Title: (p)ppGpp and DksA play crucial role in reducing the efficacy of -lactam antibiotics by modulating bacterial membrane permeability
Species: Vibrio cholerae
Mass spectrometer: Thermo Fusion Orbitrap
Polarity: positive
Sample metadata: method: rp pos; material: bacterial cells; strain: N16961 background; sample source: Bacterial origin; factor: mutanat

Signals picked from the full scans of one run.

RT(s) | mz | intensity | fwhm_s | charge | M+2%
474 | 187.0965 | 7.5e3 | 137 | - | -
474 | 174.1278 | 6.8e3 | 209 | - | -
474 | 255.1955 | 5.8e3 | 27 | - | -
476 | 378.2389 | 4.3e4 | 9 | 1 | -
476 | 611.1972 | 2.0e4 | 7 | - | -
476 | 633.1790 | 1.8e4 | 5 | - | -
476 | 205.0848 | 1.7e4 | 28 | - | -
476 | 185.1172 | 1.2e4 | 25 | - | -
476 | 137.0596 | 8.7e3 | 21 | - | -
476 | 88.0839 | 8.5e3 | 108 | - | -
476 | 177.0316 | 6.4e3 | 12 | - | -
476 | 116.0166 | 5.5e3 | 80 | - | -
476 | 151.1482 | 5.5e3 | 48 | - | -
478 | 207.0992 | 2.7e4 | 9 | - | -
478 | 471.2814 | 2.2e4 | 9 | - | -
478 | 167.1066 | 2.2e4 | 43 | - | -
478 | 293.0996 | 1.8e4 | 7 | - | -
478 | 488.2704 | 1.5e4 | 9 | - | -
478 | 171.1015 | 1.1e4 | 12 | - | -
478 | 271.1178 | 1.1e4 | 9 | - | -
478 | 167.0703 | 7.0e3 | 18 | - | -
478 | 150.0155 | 6.1e3 | 14 | - | -
478 | 145.0860 | 5.9e3 | 20 | - | -
478 | 104.0707 | 5.4e3 | 18 | - | -
478 | 112.0758 | 5.3e3 | 21 | - | -
480 | 247.0941 | 2.3e4 | 7 | - | -
480 | 443.2865 | 2.2e4 | 7 | - | -
480 | 225.1122 | 1.7e4 | 11 | - | -
480 | 439.2917 | 1.4e4 | 11 | - | -
480 | 657.3671 | 1.3e4 | 7 | - | -
480 | 243.1955 | 5.5e3 | 30 | - | -
480 | 251.2006 | 4.9e3 | 14 | - | -
481 | 141.0910 | 2.8e4 | 27 | - | -
481 | 256.2352 | 1.1e4 | 330 | - | -
481 | 163.0737 | 5.3e3 | 18 | - | -
481 | 153.0522 | 4.7e3 | 20 | - | -
481 | 100.0839 | 4.5e3 | 11 | - | -
483 | 347.2041 | 3.5e4 | 11 | - | -
483 | 325.2221 | 1.9e4 | 7 | - | -
483 | 191.1043 | 1.6e4 | 11 | - | -
483 | 140.0319 | 1.6e4 | 172 | - | -
483 | 329.1571 | 1.1e4 | 9 | - | -
483 | 205.0119 | 1.0e4 | 176 | - | -
483 | 241.1414 | 7.6e3 | 11 | - | -
483 | 163.1118 | 6.4e3 | 28 | - | -
483 | 219.0276 | 6.1e3 | 16 | - | -
485 | 148.9758 | 2.5e4 | 44 | - | -
485 | 358.2701 | 1.9e4 | 9 | - | -
485 | 120.9809 | 1.5e4 | 287 | - | -
485 | 195.1016 | 7.3e3 | 28 | - | -
485 | 129.0547 | 6.3e3 | 30 | - | -
485 | 469.0991 | 6.1e3 | 60 | - | -
485 | 173.0808 | 5.5e3 | 27 | - | -
485 | 172.1414 | 5.2e3 | 25 | - | -
487 | 337.1049 | 3.7e4 | 7 | - | -
487 | 383.1015 | 3.2e4 | 7 | - | -
487 | 135.0805 | 2.8e4 | 9 | - | -
487 | 288.2534 | 2.0e4 | 12 | - | -
487 | 379.0897 | 1.3e4 | 7 | - | -
487 | 153.0546 | 1.2e4 | 9 | - | -
487 | 317.2436 | 7.3e3 | 16 | - | -
487 | 181.0495 | 7.2e3 | 18 | - | -
487 | 134.0380 | 6.1e3 | 12 | - | -
487 | 111.0442 | 5.3e3 | 9 | - | -
487 | 131.0703 | 5.0e3 | 20 | - | -
489 | 181.0835 | 1.2e4 | 48 | - | -
489 | 227.1278 | 6.1e3 | 9 | - | -
490 | 145.1223 | 7.6e3 | 21 | - | -
492 | 241.2040 | 2.6e4 | 9 | - | -
492 | 164.1046 | 1.8e4 | 12 | - | -
492 | 244.2272 | 1.2e4 | 16 | - | -
492 | 225.1118 | 7.3e3 | 11 | - | -
492 | 158.0125 | 6.7e3 | 28 | - | -
492 | 153.0069 | 6.0e3 | 32 | - | -
492 | 299.1263 | 5.9e3 | 32 | - | -
492 | 226.1590 | 5.6e3 | 35 | - | -
494 | 251.1853 | 3.4e4 | 404 | - | -
494 | 273.1673 | 2.1e4 | 18 | - | -
494 | 459.2813 | 1.5e4 | 12 | - | -
494 | 359.2106 | 9.0e3 | 184 | - | -
496 | 180.1595 | 3.0e4 | 5 | - | -
496 | 247.0853 | 3.0e4 | 5 | - | -
496 | 229.0505 | 2.6e4 | 11 | - | -
496 | 205.0472 | 1.9e4 | 12 | - | -
496 | 251.0913 | 1.6e4 | 7 | - | -
496 | 183.0652 | 1.2e4 | 7 | - | -
496 | 137.0598 | 7.6e3 | 23 | - | -
497 | 191.1043 | 2.5e4 | 9 | - | -
497 | 207.0685 | 9.5e3 | 9 | - | -
497 | 404.1274 | 6.2e3 | 14 | - | -
499 | 223.0941 | 4.2e4 | 7 | - | -
499 | 167.1066 | 2.9e4 | 41 | - | -
499 | 107.0857 | 1.5e4 | 66 | - | -
499 | 335.1102 | 1.4e4 | 23 | - | -
499 | 201.1122 | 1.2e4 | 16 | - | -
499 | 189.0887 | 1.2e4 | 12 | - | -
499 | 103.9782 | 1.2e4 | 158 | - | -
499 | 475.2917 | 9.7e3 | 12 | - | -
499 | 221.1163 | 9.3e3 | 37 | - | -
499 | 151.0753 | 8.6e3 | 32 | - | -
499 | 177.9927 | 4.8e3 | 16 | - | -
501 | 217.1435 | 3.1e4 | 7 | - | -
501 | 203.1278 | 2.2e4 | 9 | - | -
501 | 290.2690 | 2.0e4 | 20 | - | -
501 | 189.1121 | 1.9e4 | 7 | - | -
501 | 171.1016 | 1.3e4 | 21 | - | -
501 | 181.0711 | 1.3e4 | 16 | - | -
501 | 113.0190 | 8.5e3 | 101 | - | -
501 | 181.0859 | 7.2e3 | 28 | - | -
501 | 203.1794 | 5.8e3 | 20 | - | -
503 | 183.1016 | 1.4e4 | 39 | - | -
503 | 711.7149 | 1.2e4 | 12 | - | -
503 | 221.0784 | 1.1e4 | 11 | - | -
503 | 712.3832 | 1.0e4 | 7 | - | -
503 | 235.1307 | 7.9e3 | 18 | - | -
503 | 311.2558 | 6.4e3 | 21 | - | -
503 | 225.1850 | 6.3e3 | 51 | - | -
503 | 93.0700 | 5.8e3 | 21 | - | -
503 | 479.1436 | 4.9e3 | 12 | - | -
503 | 144.9482 | 4.5e3 | 11 | - | -
503 | 241.1799 | 4.5e3 | 14 | - | -
505 | 227.1254 | 3.2e4 | 7 | - | -
505 | 195.0992 | 2.6e4 | 21 | - | -
505 | 163.0606 | 1.3e4 | 25 | - | -
505 | 333.1447 | 1.2e4 | 7 | - | -
505 | 271.1152 | 1.1e4 | 11 | - | -
505 | 468.1020 | 8.7e3 | 225 | - | -
505 | 137.0296 | 6.6e3 | 43 | - | -
505 | 167.0686 | 6.0e3 | 23 | - | -
505 | 463.1307 | 4.4e3 | 14 | - | -
506 | 141.0911 | 1.8e4 | 43 | - | -
506 | 163.0744 | 1.2e4 | 12 | - | -
506 | 199.1327 | 8.1e3 | 34 | - | -
506 | 318.1444 | 7.6e3 | 71 | - | -
506 | 212.0530 | 6.6e3 | 67 | - | -
506 | 178.9637 | 5.8e3 | 43 | - | -
506 | 229.1799 | 5.6e3 | 28 | - | -
506 | 192.0084 | 5.3e3 | 14 | - | -
508 | 229.1412 | 1.6e4 | 9 | - | -
508 | 237.1108 | 7.9e3 | 35 | - | -
508 | 225.1476 | 6.4e3 | 14 | - | -
508 | 255.1721 | 5.8e3 | 12 | - | -
508 | 154.9647 | 5.6e3 | 12 | - | -
508 | 281.2476 | 5.6e3 | 23 | - | -
510 | 191.9720 | 1.4e4 | 115 | - | -
510 | 166.0355 | 1.0e4 | 34 | - | -
510 | 249.1098 | 8.1e3 | 23 | - | -
510 | 134.0380 | 6.4e3 | 32 | - | -
510 | 116.0529 | 6.4e3 | 34 | - | -
510 | 139.0503 | 6.3e3 | 53 | - | -
510 | 313.1986 | 5.5e3 | 11 | - | -
510 | 151.9746 | 5.4e3 | 16 | - | -
512 | 202.0331 | 1.7e4 | 30 | - | -
512 | 140.9525 | 1.6e4 | 149 | - | -
512 | 123.0034 | 1.3e4 | 142 | - | -
512 | 171.1015 | 9.7e3 | 28 | - | -
512 | 307.1146 | 7.9e3 | 27 | - | -
512 | 256.0792 | 7.8e3 | 106 | - | -
512 | 455.1313 | 7.0e3 | 11 | - | -
512 | 219.0275 | 6.8e3 | 20 | - | -
512 | 255.1228 | 6.1e3 | 23 | - | -
512 | 203.1062 | 5.9e3 | 9 | - | -
512 | 392.2878 | 5.7e3 | 9 | - | -
513 | 180.0512 | 3.0e4 | 30 | - | -
513 | 405.2460 | 1.8e4 | 9 | - | -
513 | 249.1487 | 1.2e4 | 11 | - | -
513 | 159.9823 | 1.1e4 | 96 | - | -
513 | 289.1047 | 6.9e3 | 21 | - | -
513 | 394.3471 | 6.8e3 | 19 | - | -
513 | 102.0093 | 6.0e3 | 12 | - | -
515 | 235.0962 | 1.3e4 | 11 | - | -
515 | 257.0785 | 1.2e4 | 7 | - | -
515 | 159.9692 | 1.1e4 | 85 | - | -
515 | 291.1202 | 9.0e3 | 14 | - | -
515 | 421.3223 | 8.5e3 | 378 | - | -
515 | 146.9740 | 6.4e3 | 21 | - | -
517 | 303.1203 | 3.1e4 | 9 | - | -
517 | 205.9877 | 2.9e4 | 159 | - | -
517 | 251.1252 | 2.1e4 | 14 | - | -
517 | 197.0574 | 2.0e4 | 11 | - | -
517 | 207.1369 | 8.9e3 | 30 | - | -
517 | 259.0941 | 7.2e3 | 14 | - | -
517 | 177.0888 | 6.4e3 | 20 | - | -
519 | 275.0891 | 1.4e4 | 32 | - | -
520 | 140.1152 | 3.7e4 | 395 | - | -
520 | 217.1199 | 2.4e4 | 11 | - | -
520 | 104.9635 | 2.3e4 | 105 | - | -
520 | 213.1479 | 1.8e4 | 7 | - | -
520 | 151.0053 | 8.3e3 | 18 | - | -
520 | 305.2687 | 7.9e3 | 163 | - | -
520 | 223.0963 | 7.8e3 | 35 | - | -
520 | 147.0139 | 7.5e3 | 35 | - | -
520 | 82.9450 | 7.3e3 | 101 | - | -
520 | 116.0166 | 6.5e3 | 42 | - | -
520 | 117.1023 | 5.8e3 | 27 | - | -
520 | 156.9528 | 5.0e3 | 14 | - | -
522 | 236.1857 | 4.3e4 | 9 | - | -
522 | 141.0139 | 2.2e4 | 176 | - | -
522 | 178.1227 | 2.1e4 | 7 | - | -
522 | 144.1384 | 1.8e4 | 64 | - | -
522 | 241.0295 | 1.6e4 | 11 | - | -
522 | 315.1340 | 1.5e4 | 16 | - | -
522 | 237.1123 | 9.6e3 | 9 | - | -
522 | 104.0707 | 9.0e3 | 35 | - | -
522 | 88.9685 | 7.9e3 | 18 | - | -
522 | 163.9876 | 7.7e3 | 25 | - | -
522 | 155.0703 | 7.2e3 | 14 | - | -
522 | 128.1071 | 7.0e3 | 35 | - | -
522 | 136.1050 | 6.3e3 | 64 | - | -
522 | 255.1955 | 6.0e3 | 12 | - | -
522 | 206.0669 | 4.9e3 | 14 | - | -
524 | 759.1834 | 2.1e4 | 11 | - | -
524 | 331.2092 | 1.9e4 | 7 | - | -
524 | 309.2273 | 1.4e4 | 9 | - | -
524 | 123.0805 | 1.4e4 | 58 | - | -
524 | 173.9849 | 1.3e4 | 78 | - | -
524 | 251.1642 | 1.2e4 | 18 | - | -
524 | 116.1071 | 6.8e3 | 35 | - | -
524 | 131.1180 | 6.3e3 | 21 | - | -
524 | 79.0544 | 5.8e3 | 21 | - | -
526 | 203.1067 | 4.4e4 | 7 | - | -
526 | 225.1097 | 3.5e4 | 11 | - | -
526 | 197.1148 | 1.2e4 | 82 | - | -
526 | 109.0649 | 1.1e4 | 76 | - | -
526 | 177.0071 | 8.2e3 | 279 | - | -
526 | 143.9591 | 5.9e3 | 27 | - | -
527 | 207.1591 | 1.9e4 | 9 | - | -
527 | 175.9853 | 1.2e4 | 76 | - | -
527 | 225.1483 | 1.1e4 | 21 | - | -
527 | 231.1592 | 1.1e4 | 27 | - | -
527 | 185.0805 | 9.1e3 | 21 | - | -
527 | 172.9787 | 7.9e3 | 53 | - | -
527 | 81.0530 | 6.8e3 | 21 | - | -
527 | 192.0085 | 6.2e3 | 32 | - | -
529 | 317.1411 | 3.9e4 | 105 | - | -
529 | 239.1279 | 2.6e4 | 27 | - | -
529 | 183.1373 | 2.3e4 | 16 | - | -
529 | 151.0754 | 2.1e4 | 12 | - | -
529 | 205.1201 | 2.0e4 | 9 | - | -
529 | 286.1650 | 2.0e4 | 7 | - | -
529 | 285.1912 | 1.7e4 | 303 | - | -
529 | 221.1168 | 9.8e3 | 34 | - | -
529 | 289.1046 | 9.2e3 | 14 | - | -
529 | 299.2468 | 5.2e3 | 14 | - | -
531 | 141.9587 | 3.6e4 | 127 | - | -
531 | 136.9896 | 2.8e4 | 119 | - | -
531 | 291.1202 | 2.6e4 | 14 | - | -
531 | 209.1173 | 1.4e4 | 57 | - | -
531 | 151.0452 | 1.3e4 | 149 | - | -
531 | 70.9806 | 9.3e3 | 181 | - | -
531 | 253.2526 | 8.2e3 | 12 | - | -
531 | 311.2558 | 7.0e3 | 21 | - | -
531 | 217.0472 | 6.3e3 | 12 | - | -
531 | 153.0063 | 5.4e3 | 14 | - | -
533 | 215.1279 | 3.4e4 | 9 | - | -
533 | 155.1067 | 3.1e4 | 66 | - | -
533 | 288.2534 | 3.1e4 | 7 | - | -
533 | 294.1701 | 3.0e4 | 11 | - | -
533 | 214.0896 | 2.9e4 | 7 | - | -
533 | 236.0717 | 2.8e4 | 11 | - | -
533 | 177.0910 | 2.6e4 | 16 | - | -
533 | 228.2322 | 1.7e4 | 245 | - | -
533 | 181.1223 | 1.7e4 | 58 | - | -
533 | 177.0894 | 1.4e4 | 14 | - | -
533 | 265.1415 | 1.0e4 | 32 | - | -
533 | 263.0890 | 7.9e3 | 19 | - | -
533 | 274.1650 | 5.8e3 | 9 | - | -
533 | 146.0812 | 5.3e3 | 19 | - | -
535 | 293.1358 | 3.2e4 | 9 | - | -
535 | 263.1252 | 9.4e3 | 43 | - | -
535 | 225.1850 | 6.8e3 | 14 | - | -
535 | 161.0961 | 6.6e3 | 9 | - | -
535 | 319.1416 | 5.9e3 | 12 | - | -
535 | 277.0959 | 5.7e3 | 16 | - | -
536 | 401.1596 | 3.6e4 | 7 | - | -
536 | 87.0442 | 3.1e4 | 9 | - | -
536 | 130.9630 | 2.1e4 | 154 | - | -
536 | 107.9669 | 1.8e4 | 206 | - | -
536 | 154.9557 | 1.6e4 | 136 | - | -
536 | 166.0863 | 1.1e4 | 11 | - | -
536 | 118.0686 | 9.0e3 | 349 | - | -
536 | 229.1429 | 8.1e3 | 12 | - | -
536 | 267.1593 | 7.0e3 | 12 | - | -
536 | 250.2013 | 6.9e3 | 73 | - | -
538 | 207.0992 | 4.3e4 | 7 | - | -
538 | 214.1802 | 2.8e4 | 9 | - | -
538 | 185.1173 | 2.2e4 | 9 | - | -
538 | 217.1199 | 2.0e4 | 9 | - | -
538 | 455.1314 | 1.6e4 | 7 | - | -
538 | 253.1438 | 1.6e4 | 12 | - | -
538 | 277.1045 | 1.6e4 | 12 | - | -
538 | 207.1369 | 1.3e4 | 42 | - | -
538 | 283.1179 | 1.3e4 | 7 | - | -
538 | 171.1016 | 9.9e3 | 27 | - | -
538 | 199.1328 | 9.6e3 | 37 | - | -
538 | 102.0093 | 5.9e3 | 12 | - | -
538 | 167.0227 | 5.5e3 | 27 | - | -
540 | 419.1701 | 2.3e4 | 7 | - | -
540 | 249.1486 | 1.6e4 | 11 | - | -
540 | 275.1252 | 1.5e4 | 14 | - | -
540 | 186.2217 | 1.5e4 | 12 | - | -
540 | 225.1485 | 1.3e4 | 12 | - | -
540 | 442.3010 | 1.2e4 | 66 | - | -
542 | 169.1223 | 3.2e4 | 87 | - | -
542 | 307.1155 | 2.0e4 | 12 | - | -
542 | 189.0889 | 1.9e4 | 9 | - | -
542 | 165.0910 | 1.3e4 | 99 | - | -
542 | 302.1599 | 1.2e4 | 11 | - | -
542 | 335.2542 | 1.1e4 | 12 | - | -
542 | 117.9894 | 9.4e3 | 128 | - | -
542 | 241.1798 | 8.2e3 | 14 | - | -
542 | 128.0707 | 7.6e3 | 32 | - | -
542 | 250.1034 | 6.5e3 | 11 | - | -
542 | 306.2428 | 6.4e3 | 14 | - | -
543 | 163.0795 | 3.0e4 | 142 | - | -
543 | 125.9863 | 1.9e4 | 218 | - | -
543 | 225.0886 | 1.3e4 | 12 | - | -
543 | 88.9911 | 1.2e4 | 135 | - | -
543 | 243.0992 | 1.1e4 | 42 | - | -
543 | 241.0835 | 1.0e4 | 21 | - | -
543 | 237.1823 | 8.4e3 | 124 | - | -
543 | 365.1056 | 7.7e3 | 18 | - | -
543 | 307.1517 | 7.4e3 | 25 | - | -
543 | 212.0529 | 7.2e3 | 20 | - | -
545 | 229.1199 | 4.1e4 | 11 | - | -
545 | 441.2977 | 3.8e4 | 154 | - | -
545 | 193.1224 | 3.2e4 | 27 | - | -
545 | 179.1043 | 2.1e4 | 9 | - | -
545 | 221.1173 | 9.3e3 | 18 | - | -
545 | 127.9794 | 8.3e3 | 73 | - | -
545 | 133.9617 | 8.3e3 | 73 | - | -
545 | 133.9588 | 8.1e3 | 105 | - | -
545 | 306.3002 | 6.9e3 | 9 | - | -
545 | 144.9809 | 5.3e3 | 12 | - | -
547 | 151.1118 | 3.9e4 | 32 | - | -
547 | 80.9480 | 2.1e4 | 151 | - | -
547 | 225.1485 | 2.0e4 | 7 | - | -
547 | 163.1118 | 1.3e4 | 14 | - | -
547 | 213.1486 | 8.8e3 | 20 | - | -
547 | 151.0053 | 5.8e3 | 16 | - | -
549 | 163.0390 | 3.3e4 | 9 | - | -
549 | 184.0581 | 3.1e4 | 44 | - | -
549 | 181.0495 | 2.5e4 | 11 | - | -
549 | 257.0784 | 1.8e4 | 21 | - | -
549 | 310.2070 | 1.7e4 | 112 | - | -
549 | 235.1302 | 1.2e4 | 25 | - | -
549 | 237.1490 | 1.2e4 | 18 | - | -
549 | 277.2650 | 1.1e4 | 225 | - | -
549 | 185.0807 | 8.4e3 | 14 | - | -
549 | 331.2844 | 8.2e3 | 62 | - | -
549 | 315.1567 | 7.6e3 | 35 | - | -
549 | 103.0062 | 6.5e3 | 48 | - | -
551 | 441.1521 | 3.8e4 | 12 | - | -
551 | 191.1642 | 3.7e4 | 9 | - | -
551 | 279.1202 | 3.4e4 | 9 | - | -
551 | 251.1283 | 2.5e4 | 11 | - | -
551 | 231.0991 | 1.5e4 | 37 | - | -
551 | 273.2425 | 1.4e4 | 287 | - | -
551 | 288.1806 | 1.3e4 | 30 | - | -
551 | 227.1643 | 7.9e3 | 34 | - | -
552 | 315.1340 | 3.2e4 | 7 | - | -
552 | 215.1043 | 1.8e4 | 18 | - | -
552 | 296.1856 | 1.6e4 | 7 | - | -
552 | 189.1274 | 9.5e3 | 20 | - | -
552 | 259.1304 | 7.8e3 | 12 | - | -
554 | 225.1097 | 3.1e4 | 12 | - | -
554 | 305.1359 | 2.2e4 | 14 | - | -
554 | 187.1329 | 1.9e4 | 11 | - | -
554 | 233.1174 | 1.5e4 | 7 | - | -
554 | 255.0992 | 1.1e4 | 7 | - | -
554 | 231.1356 | 9.0e3 | 20 | - | -
554 | 288.2251 | 9.0e3 | 250 | - | -
554 | 313.1989 | 7.0e3 | 11 | - | -
554 | 142.0350 | 6.3e3 | 25 | - | -
556 | 284.2277 | 3.6e4 | 105 | - | -
556 | 243.1955 | 3.1e4 | 7 | - | -
556 | 121.1013 | 2.1e4 | 11 | - | -
556 | 299.1239 | 1.9e4 | 18 | - | -
556 | 137.0962 | 1.5e4 | 14 | - | -
556 | 94.0653 | 1.4e4 | 245 | - | -
556 | 229.1799 | 1.0e4 | 21 | - | -
556 | 173.0785 | 9.7e3 | 80 | - | -
556 | 403.1747 | 9.4e3 | 9 | - | -
556 | 151.1482 | 7.6e3 | 18 | - | -
556 | 282.2792 | 7.4e3 | 27 | - | -
556 | 247.2269 | 6.9e3 | 21 | - | -
558 | 157.0836 | 3.4e4 | 168 | - | -
558 | 279.0934 | 2.8e4 | 25 | - | -
558 | 185.0961 | 2.1e4 | 11 | - | -
558 | 174.1278 | 1.5e4 | 30 | - | -
558 | 161.0961 | 1.0e4 | 12 | - | -
558 | 100.1122 | 9.8e3 | 88 | - | -
558 | 341.2664 | 9.2e3 | 57 | - | -
558 | 255.1956 | 8.0e3 | 12 | - | -
558 | 134.0380 | 6.4e3 | 21 | - | -
559 | 150.1125 | 3.5e4 | 71 | - | -
559 | 135.0805 | 2.5e4 | 20 | - | -
559 | 207.1378 | 1.4e4 | 34 | - | -
559 | 105.0398 | 1.1e4 | 80 | - | -
559 | 131.9615 | 1.1e4 | 82 | - | -
